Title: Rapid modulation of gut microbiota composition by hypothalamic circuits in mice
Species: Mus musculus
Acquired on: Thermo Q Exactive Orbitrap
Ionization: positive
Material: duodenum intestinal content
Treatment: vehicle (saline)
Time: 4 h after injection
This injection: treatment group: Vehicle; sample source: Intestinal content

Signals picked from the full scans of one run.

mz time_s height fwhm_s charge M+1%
133.0798 941 3.3e4 35 - -
151.0352 944 1.1e6 42 1 5
79.0291 944 5.7e5 131 - -
383.2032 944 4.5e5 19 1 17
584.3395 944 3.3e5 16 1 32
107.9669 944 1.9e5 55 - -
775.3941 944 1.9e5 13 1 41
152.0360 944 1.4e5 45 - -
114.0910 944 1.2e5 38 - -
148.9934 944 8.7e4 42 - -
400.2547 944 6.2e4 13 - -
110.0082 944 5.9e4 45 - -
381.2126 944 5.8e4 13 - -
405.1847 944 4.5e4 13 - -
294.2271 944 4.2e4 67 - -
158.9639 944 3.8e4 19 - -
171.0764 944 3.6e4 67 - -
324.2277 948 4.0e5 16 - -
165.0509 948 3.0e5 45 - -
374.2393 948 2.1e5 19 - -
345.2239 948 2.0e5 26 - -
192.0617 948 1.7e5 39 - -
188.1393 948 1.6e5 45 - -
258.1808 948 1.0e5 13 - -
223.9883 948 9.5e4 51 - -
124.0757 948 7.1e4 224 - -
114.0772 948 6.9e4 122 - -
94.0450 948 5.9e4 51 - -
167.0483 948 5.5e4 55 - -
168.0253 948 5.1e4 35 - -
226.0119 948 4.6e4 119 - -
172.9563 948 3.4e4 19 - -
123.0552 951 8.7e5 29 - -
464.2534 951 7.8e5 16 1 23
388.2549 951 4.9e5 16 - -
89.0709 951 1.2e5 745 - -
371.2394 951 9.6e4 29 - -
90.9766 951 8.0e4 48 - -
123.9408 951 5.7e4 42 - -
114.0835 951 5.2e4 77 - -
74.0601 954 1.6e6 26 - -
114.0626 954 9.3e5 64 - -
347.2285 954 6.8e5 13 1 15
492.2418 954 5.7e5 26 2 48
361.2441 954 3.4e5 16 - -
114.0341 954 2.5e5 83 - -
161.1072 954 1.6e5 83 - -
414.2705 954 1.5e5 26 - -
377.1960 954 6.6e4 13 - -
84.0664 954 6.5e4 67 - -
199.9752 954 5.9e4 48 - -
147.1152 954 5.5e4 112 - -
144.1383 954 4.4e4 269 - -
300.2892 954 4.1e4 100 - -
271.1523 957 4.8e5 13 2 19
541.2977 957 2.2e5 13 - -
418.2656 957 2.0e5 13 - -
280.6735 957 1.4e5 13 - -
438.2340 957 1.1e5 13 - -
435.2345 957 6.6e4 16 - -
81.0253 957 5.1e4 295 - -
228.1221 957 4.3e4 96 - -
115.0502 957 3.8e4 234 - -
506.4921 957 3.5e4 22 - -
150.0765 961 1.1e5 32 - -
443.2242 961 9.4e4 22 - -
546.3243 961 5.7e4 13 - -
90.0780 961 3.9e4 48 - -
132.1426 961 3.9e4 32 - -
404.2495 961 3.5e4 45 - -
122.0843 964 1.5e6 19 - -
343.2084 964 1.7e5 16 - -
359.2285 964 1.6e5 16 - -
330.1225 964 1.2e5 13 - -
114.0466 964 4.7e4 48 - -
137.0457 967 1.5e6 26 - -
74.0601 967 1.4e6 22 - -
294.2172 967 1.0e6 16 1 15
147.0764 967 5.6e5 234 1 7
329.2180 967 3.0e5 16 - -
189.1232 967 2.7e5 125 - -
324.1662 967 2.6e5 19 - -
375.2344 967 2.2e5 16 - -
121.0841 967 1.1e5 64 - -
175.1161 967 9.3e4 32 - -
93.0651 967 8.1e4 131 - -
190.1072 967 5.6e4 131 - -
192.1018 967 5.5e4 218 - -
174.1236 967 5.4e4 61 - -
233.1492 967 4.0e4 35 - -
128.1432 967 3.7e4 170 - -
150.0914 967 3.3e4 67 - -
178.0586 970 1.5e6 16 - -
164.0846 970 1.0e6 16 - -
157.0738 970 5.8e5 13 - -
187.0698 970 5.5e5 16 - -
164.0908 970 3.3e5 13 - -
331.2084 970 3.3e5 16 - -
311.1458 970 2.8e5 13 - -
320.1568 970 2.6e5 10 - -
269.1352 970 1.7e5 16 - -
256.0012 970 1.1e5 19 - -
93.0448 970 1.1e5 35 - -
599.8555 970 1.0e5 13 2 36
82.0523 970 1.0e5 38 - -
619.3475 970 6.3e4 22 - -
194.0327 970 5.7e4 13 - -
138.0662 970 4.4e4 38 - -
158.0678 970 3.3e4 16 - -
79.9897 973 7.1e5 109 - -
306.1590 973 4.5e5 13 - -
317.2180 973 3.8e5 16 - -
446.2719 973 2.4e5 16 - -
200.0405 973 2.1e5 19 - -
249.1449 973 1.5e5 29 2 32
455.2609 973 1.4e5 22 2 49
224.0515 973 8.2e4 16 - -
95.0635 973 3.7e4 35 - -
274.2121 976 4.4e5 13 - -
497.2826 976 1.7e5 26 1 22
209.0518 976 9.3e4 22 - -
110.0587 976 8.1e4 103 - -
103.9553 976 3.8e4 48 - -
396.3103 976 3.3e4 22 - -
124.0869 980 3.0e5 19 - -
418.2656 980 2.4e5 13 - -
107.9669 980 2.2e5 10 - -
345.2239 980 1.5e5 13 - -
253.1291 980 1.5e5 22 - -
349.1898 980 1.5e5 16 - -
598.2936 980 1.4e5 16 - -
312.1662 980 1.3e5 26 - -
306.2787 980 1.2e5 392 - -
457.2763 980 1.1e5 13 - -
343.2332 980 6.7e4 32 - -
137.0512 980 4.0e4 67 - -
161.1283 983 4.9e5 13 - -
315.2023 983 1.5e5 16 - -
361.2184 983 1.1e5 16 - -
67.0418 986 4.4e5 26 - -
347.2285 986 2.8e5 19 - -
883.4741 986 2.5e5 19 1 46
114.0976 986 1.2e5 38 - -
360.2236 986 1.1e5 13 - -
90.0322 986 4.2e4 42 - -
176.1165 989 1.5e6 13 - -
197.1008 989 9.7e5 22 1 7
130.0974 989 5.3e5 16 - -
303.2023 989 5.3e5 13 - -
83.0582 989 4.9e5 16 - -
158.0924 989 3.9e5 13 - -
184.1238 989 2.8e5 16 - -
359.2384 989 2.7e5 10 - -
288.1774 989 2.6e5 13 - -
371.2119 989 2.3e5 16 - -
83.0800 989 1.4e5 48 - -
358.1845 989 1.0e5 19 - -
399.1981 989 8.7e4 13 - -
157.1085 989 7.1e4 16 - -
85.0606 989 4.4e4 51 - -
201.1233 989 4.4e4 38 - -
165.1021 989 4.1e4 42 - -
489.1144 992 3.3e5 19 - -
444.2813 992 2.0e5 16 - -
83.0404 992 1.9e5 119 - -
192.1083 992 4.6e4 211 - -
122.0843 996 1.6e6 32 - -
375.2346 996 5.4e5 13 - -
361.1977 996 4.9e5 13 1 20
511.2914 996 2.8e5 19 1 29
278.1531 996 1.5e5 22 - -
275.0433 996 1.3e5 19 - -
206.1651 996 1.0e5 16 - -
219.0827 996 9.8e4 19 - -
213.0746 996 7.5e4 19 - -
260.0961 996 7.0e4 23 - -
207.1089 996 6.5e4 16 - -
389.2583 996 3.8e4 29 - -
104.0706 999 1.0e6 74 - -
274.1870 999 1.0e6 23 1 11
170.0923 999 9.2e5 16 1 7
111.0553 999 6.9e5 13 - -
156.0721 999 6.9e5 64 - -
118.0662 999 3.3e5 13 - -
241.1292 999 3.1e5 16 - -
75.0571 999 1.6e5 13 - -
120.0947 999 1.1e5 247 - -
114.1276 999 1.0e5 16 - -
345.2128 999 1.0e5 13 - -
191.1390 999 8.9e4 16 - -
282.0780 999 4.9e4 13 - -
126.1277 999 4.3e4 90 - -
158.0678 999 3.4e4 16 - -
257.1241 1002 7.9e5 13 - -
246.1809 1002 7.1e5 13 - -
260.1714 1002 6.1e5 29 1 10
338.1819 1002 1.9e5 13 - -
228.1282 1002 1.1e5 19 - -
181.1333 1002 1.0e5 26 - -
199.1314 1002 6.0e4 16 - -
